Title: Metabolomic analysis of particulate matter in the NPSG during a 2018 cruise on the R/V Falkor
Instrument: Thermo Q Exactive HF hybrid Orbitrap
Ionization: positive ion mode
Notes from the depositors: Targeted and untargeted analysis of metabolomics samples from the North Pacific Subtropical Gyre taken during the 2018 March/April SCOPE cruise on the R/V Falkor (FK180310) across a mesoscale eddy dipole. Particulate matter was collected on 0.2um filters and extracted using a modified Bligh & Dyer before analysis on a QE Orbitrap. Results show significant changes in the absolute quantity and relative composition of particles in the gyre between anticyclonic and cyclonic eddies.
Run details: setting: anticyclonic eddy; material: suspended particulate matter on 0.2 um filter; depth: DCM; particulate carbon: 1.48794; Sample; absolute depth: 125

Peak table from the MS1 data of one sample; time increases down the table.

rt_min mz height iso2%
9.27 209.981 6.6e4 -
9.27 550.562 4.5e4 -
9.27 141.102 3.2e4 -
9.27 106.065 3.0e4 -
9.28 86.097 1.7e5 -
9.28 714.566 1.4e5 -
9.28 131.118 1.2e5 -
9.28 212.140 1.1e5 -
9.28 134.118 9.6e4 -
9.28 144.113 8.9e4 -
9.28 872.575 6.5e4 -
9.28 869.080 5.7e4 -
9.28 356.280 3.7e4 -
9.30 126.103 2.1e5 -
9.30 876.071 2.0e5 -
9.30 110.060 1.4e5 -
9.30 99.092 9.2e4 -
9.30 138.103 8.6e4 -
9.30 265.131 7.5e4 -
9.30 821.070 6.2e4 -
9.30 200.140 5.9e4 -
9.30 153.114 5.5e4 -
9.30 158.129 5.0e4 -
9.30 171.124 4.8e4 -
9.30 600.020 4.2e4 -
9.30 199.014 4.1e4 -
9.30 556.554 3.5e4 -
9.30 661.062 3.5e4 -
9.31 151.087 1.8e5 -
9.31 117.055 1.7e5 -
9.31 85.077 1.4e5 -
9.31 230.047 9.7e4 -
9.31 170.140 9.4e4 -
9.31 88.088 8.7e4 -
9.31 170.129 5.8e4 -
9.31 717.560 5.4e4 -
9.31 117.103 4.0e4 -
9.31 142.098 3.9e4 -
9.33 128.118 1.8e5 -
9.33 114.103 1.4e5 -
9.33 112.087 1.0e5 -
9.33 245.113 4.6e4 -
9.33 217.963 4.0e4 -
9.33 174.011 2.8e4 -
9.34 121.076 7.9e4 -
9.34 76.076 7.5e4 -
9.34 139.098 5.9e4 -
9.34 122.547 4.4e4 -
9.34 71.061 3.6e4 -
9.34 359.509 2.9e4 -
9.36 86.072 2.1e5 -
9.36 172.007 7.2e4 -
9.36 121.089 5.4e4 -
9.36 76.027 4.9e4 -
9.36 187.108 4.3e4 -
9.36 178.041 2.6e4 -
9.38 164.960 1.9e5 101
9.38 181.986 1.1e5 -
9.38 182.970 4.7e4 -
9.38 221.957 4.0e4 -
9.38 599.022 3.1e4 -
9.39 345.003 3.1e4 -
9.42 60.058 2.1e5 -
9.42 170.958 9.4e4 -
9.42 185.981 5.5e4 -
9.42 133.968 3.7e4 -
9.44 200.008 1.8e5 -
9.44 205.986 1.6e5 -
9.44 207.984 1.5e5 -
9.44 209.987 1.4e5 -
9.44 183.984 1.2e5 -
9.44 170.010 9.6e4 -
9.44 168.954 9.2e4 -
9.44 127.098 5.7e4 -
9.44 184.968 5.3e4 -
9.44 200.002 3.8e4 -
9.44 186.971 3.5e4 -
9.45 174.995 1.3e5 -
9.45 174.988 1.2e5 -
9.45 211.984 9.7e4 -
9.45 290.930 7.7e4 -
9.45 293.923 7.1e4 -
9.45 162.076 5.5e4 -
9.45 130.980 3.1e4 -
9.47 117.955 8.7e4 -
9.48 156.978 2.1e5 -
9.48 176.992 4.4e4 -
9.48 263.932 3.3e4 -
9.48 291.933 3.1e4 -
9.50 291.926 2.0e5 22
9.50 186.028 1.4e5 -
9.50 168.961 1.4e5 -
9.50 185.031 8.9e4 -
9.50 157.939 5.0e4 -
9.50 275.956 4.6e4 -
9.50 301.906 3.3e4 -
9.51 287.932 2.0e5 -
9.51 198.965 1.1e5 -
9.51 117.991 1.1e5 -
9.51 200.962 8.9e4 -
9.51 144.004 7.2e4 -
9.51 265.930 6.6e4 -
9.51 101.978 5.8e4 -
9.51 250.907 5.6e4 -
9.51 119.988 5.2e4 -
9.51 269.106 4.6e4 -
9.51 80.948 4.5e4 -
9.51 266.914 3.7e4 -
9.53 252.904 5.6e4 -
9.53 277.953 5.3e4 -
9.53 152.057 3.5e4 -
9.55 294.885 8.9e4 -
9.55 145.001 7.5e4 -
9.55 296.882 7.2e4 -
9.55 159.936 3.9e4 -
9.55 236.926 3.6e4 -
9.56 142.007 2.1e5 -
9.56 99.980 1.5e5 -
9.56 159.077 1.2e5 -
9.56 259.987 7.9e4 -
9.56 257.990 7.5e4 -
9.56 234.097 5.6e4 -
9.56 216.963 4.6e4 -
9.56 241.004 4.5e4 -
9.56 133.080 4.0e4 -
9.58 198.997 2.1e5 -
9.58 200.994 1.3e5 -
9.58 129.066 9.8e4 -
9.58 210.076 7.0e4 -
9.58 214.975 5.7e4 -
9.58 199.998 5.4e4 -
9.58 132.066 4.0e4 -
9.59 220.118 1.6e5 -
9.59 197.096 6.9e4 -
9.59 242.020 5.8e4 -
9.59 199.181 3.3e4 -
9.61 218.139 1.5e5 -
9.61 241.019 1.1e5 -
9.61 294.155 6.5e4 -
9.61 343.054 4.4e4 -
9.61 286.165 3.6e4 -
9.62 110.072 2.1e5 -
9.62 240.023 1.4e5 -
9.62 165.051 1.1e5 -
9.62 201.039 6.8e4 -
9.62 143.011 4.8e4 -
9.62 418.244 4.4e4 -
9.62 313.165 3.6e4 -
9.62 199.006 3.4e4 -
9.64 360.238 3.7e4 -
9.64 226.108 3.6e4 -
9.64 107.050 3.3e4 -
9.64 220.155 3.2e4 -
9.65 140.004 1.5e5 -
9.65 271.117 4.4e4 -
9.65 225.123 4.0e4 -
9.65 138.055 3.1e4 -
9.65 87.056 3.0e4 -
9.65 85.077 3.0e4 -
9.67 84.012 1.9e5 -
9.67 125.045 1.3e5 -
9.67 167.071 1.0e5 -
9.67 105.070 1.0e5 -
9.67 258.134 6.9e4 -
9.67 232.118 6.0e4 -
9.67 188.092 5.9e4 -
9.67 160.097 5.6e4 -
9.67 257.102 5.2e4 -
9.67 280.139 5.1e4 -
9.67 139.972 4.4e4 -
9.67 318.155 4.3e4 -
9.67 396.970 4.1e4 -
9.67 96.089 4.0e4 -
9.67 248.113 3.8e4 -
9.67 448.254 3.7e4 -
9.67 100.087 3.4e4 -
9.68 273.133 6.3e4 -
9.68 292.139 6.0e4 -
9.68 214.107 4.7e4 -
9.68 251.985 4.6e4 -
9.68 184.105 3.7e4 -
9.68 219.989 3.5e4 -
9.68 354.099 3.1e4 -
9.70 313.000 1.9e5 -
9.70 124.038 1.1e5 -
9.70 148.106 1.0e5 -
9.70 246.134 5.8e4 -
9.70 227.091 4.8e4 -
9.70 224.128 4.8e4 -
9.70 335.189 4.0e4 -
9.70 197.081 3.6e4 -
9.70 159.117 3.6e4 -
9.72 130.047 1.5e5 -
9.72 153.055 1.3e5 -
9.72 227.018 7.9e4 -
9.72 228.131 4.2e4 -
9.72 137.133 4.0e4 -
9.72 153.102 3.5e4 -
9.73 390.249 3.6e4 -
9.76 94.546 1.8e5 -
9.76 120.066 1.6e5 -
9.76 259.008 4.7e4 -
9.76 226.108 4.4e4 -
9.76 207.102 4.2e4 -
9.76 110.105 3.8e4 -
9.76 106.066 3.5e4 -
9.76 262.129 3.4e4 -
9.76 143.055 3.3e4 -
9.76 161.133 3.2e4 -
9.78 141.091 2.1e5 -
9.78 274.165 9.2e4 -
9.78 226.021 7.3e4 -
9.78 203.092 6.3e4 -
9.78 172.097 5.2e4 -
9.78 275.071 5.1e4 -
9.78 138.028 4.9e4 -
9.78 184.097 4.0e4 -
9.78 357.191 3.6e4 -
9.78 97.040 3.4e4 -
9.79 195.138 1.4e5 -
9.79 169.134 6.4e4 -
9.79 137.060 6.0e4 -
9.79 418.244 4.7e4 -
9.79 192.102 4.4e4 -
9.79 167.154 4.4e4 -
9.79 142.002 4.3e4 -
9.79 247.167 3.8e4 -
9.79 172.133 3.4e4 -
9.79 88.051 3.3e4 -
9.79 300.180 2.9e4 -
9.81 95.050 1.0e5 -
9.81 140.047 9.0e4 -
9.81 228.123 7.5e4 -
9.81 376.197 3.7e4 -
9.82 221.117 4.1e4 -
9.82 346.186 3.7e4 -
9.82 177.055 3.2e4 -
9.84 290.160 1.8e5 -
9.84 217.107 9.4e4 -
9.84 163.075 6.0e4 -
9.86 272.150 4.6e4 -
9.87 81.071 9.4e4 -
9.87 302.160 6.5e4 -
9.87 83.050 5.4e4 -
9.87 223.097 5.4e4 -
9.87 197.081 3.6e4 -
9.87 142.123 3.4e4 -
9.89 181.122 1.8e5 -
9.89 146.081 1.4e5 -
9.89 390.212 4.6e4 -
9.89 122.547 3.8e4 -
9.89 236.953 3.6e4 -
9.89 434.239 3.4e4 -
9.92 229.144 1.1e5 -
9.92 98.061 6.1e4 -
9.92 264.181 4.7e4 -
9.92 136.076 4.6e4 -
9.92 84.056 3.9e4 -
9.93 111.044 1.4e5 -
9.93 170.118 1.3e5 -
9.93 288.181 9.8e4 -
9.93 250.129 9.8e4 -
9.93 106.087 9.8e4 -
9.93 244.155 8.3e4 -
9.93 121.065 7.7e4 -
9.93 261.134 5.1e4 -
9.93 332.170 4.9e4 -
9.93 287.149 4.8e4 -
9.93 410.239 4.6e4 -
9.93 244.118 4.5e4 -
9.93 327.180 4.5e4 -
9.93 240.123 4.0e4 -
9.93 236.149 3.8e4 -
9.93 102.055 3.7e4 -
9.93 88.051 3.7e4 -
9.93 226.144 3.6e4 -
9.95 165.091 1.6e5 -
9.95 155.070 1.6e5 -
9.95 322.186 1.4e5 -
9.95 185.081 1.3e5 -
9.95 276.144 1.2e5 -
9.95 392.228 1.1e5 -
9.95 202.108 9.8e4 -
9.95 129.091 8.4e4 -
9.95 230.139 7.9e4 -
9.95 234.097 6.8e4 -
9.95 143.070 6.7e4 -
9.95 286.113 5.8e4 -
9.95 165.128 5.4e4 -
9.95 329.158 4.3e4 -
9.95 198.149 4.1e4 -
9.95 96.045 3.5e4 -
9.95 272.186 3.4e4 -
9.95 222.149 3.3e4 -
9.96 282.119 8.8e4 -
9.96 335.189 4.0e4 -
9.96 152.082 3.4e4 -
9.96 183.113 3.3e4 -
9.99 93.070 1.3e5 -
9.99 133.061 1.2e5 -
9.99 167.143 4.7e4 -
9.99 360.238 4.2e4 -
10.01 318.191 1.7e5 -
10.01 304.175 1.2e5 -
10.01 264.144 1.1e5 -
10.01 364.197 6.6e4 -
10.01 390.249 4.1e4 -
10.01 286.165 3.6e4 -
10.01 331.175 3.6e4 -
10.02 204.123 2.1e5 -
10.02 91.055 2.1e5 -
10.02 377.133 1.4e5 -
10.02 257.138 8.6e4 -
10.02 290.196 7.0e4 -
10.02 408.223 6.3e4 -
10.02 334.222 5.8e4 -
10.02 408.259 5.4e4 -
10.02 85.029 4.4e4 -
10.02 107.050 3.7e4 -
10.02 71.050 3.6e4 -
10.02 136.022 3.5e4 -
10.02 184.097 3.3e4 -
10.04 292.175 1.6e5 -
10.04 306.191 1.5e5 -
10.04 131.118 1.4e5 -
10.04 193.122 1.3e5 -
10.04 348.202 1.1e5 -
10.04 360.150 1.1e5 -
10.04 151.070 8.2e4 -
10.04 153.074 7.3e4 -
10.04 301.165 7.2e4 -
10.04 332.207 7.1e4 -
10.04 337.153 6.9e4 -
10.04 346.222 6.6e4 -
10.04 376.142 6.4e4 -
10.04 280.176 5.8e4 -
10.04 266.160 5.1e4 -
10.04 316.176 5.0e4 -
10.04 214.144 4.8e4 -
10.04 285.133 4.1e4 -
10.04 299.185 3.4e4 -
10.04 267.122 3.0e4 -
10.05 248.149 1.7e5 -
10.05 149.096 8.8e4 -
10.05 154.086 8.5e4 -
10.05 294.191 6.7e4 -
10.05 365.106 6.6e4 -
10.05 89.042 6.6e4 -
10.05 218.103 6.3e4 -
10.05 338.217 5.1e4 -
10.05 172.133 4.2e4 -
10.05 153.102 3.4e4 -
10.05 280.139 3.2e4 -
10.07 166.071 7.9e4 -
10.07 102.046 6.4e4 -
10.09 278.160 2.0e5 -
10.09 262.165 1.8e5 -
10.09 216.123 1.3e5 -
10.09 174.113 8.6e4 -
10.09 173.081 7.1e4 -
10.09 85.065 5.7e4 -
10.09 310.186 5.1e4 -
10.09 304.212 4.5e4 -
10.09 313.044 4.0e4 -
10.10 127.076 2.0e5 -
10.10 125.060 1.9e5 -
10.10 157.086 1.5e5 -
10.10 362.217 1.4e5 -
10.10 371.187 1.2e5 -
10.10 308.170 1.1e5 -
10.10 201.112 1.1e5 -
10.10 246.170 9.9e4 -
10.10 255.159 9.1e4 -
10.10 186.113 8.6e4 -
10.10 135.117 6.8e4 -
10.10 133.101 6.6e4 -
10.10 306.155 6.3e4 -
10.10 436.254 5.4e4 -
10.10 354.051 4.8e4 -
10.10 308.207 4.5e4 -
10.10 422.239 4.4e4 -
10.10 354.099 4.2e4 -
10.10 87.056 4.1e4 -
10.10 346.186 4.0e4 -
10.10 83.086 3.8e4 -
10.12 101.060 2.0e5 -
10.12 171.065 1.6e5 -
10.12 314.998 6.1e4 -
10.12 360.202 5.0e4 -
10.12 175.112 4.3e4 -
10.12 434.239 3.7e4 -
10.12 376.197 3.7e4 -
10.13 170.089 8.0e4 -
10.13 313.164 5.0e4 -
10.13 243.159 4.0e4 -
10.15 168.044 7.6e4 -
10.15 229.107 5.7e4 -
10.15 236.149 4.5e4 -
10.15 149.133 4.3e4 -
10.15 159.065 3.9e4 -
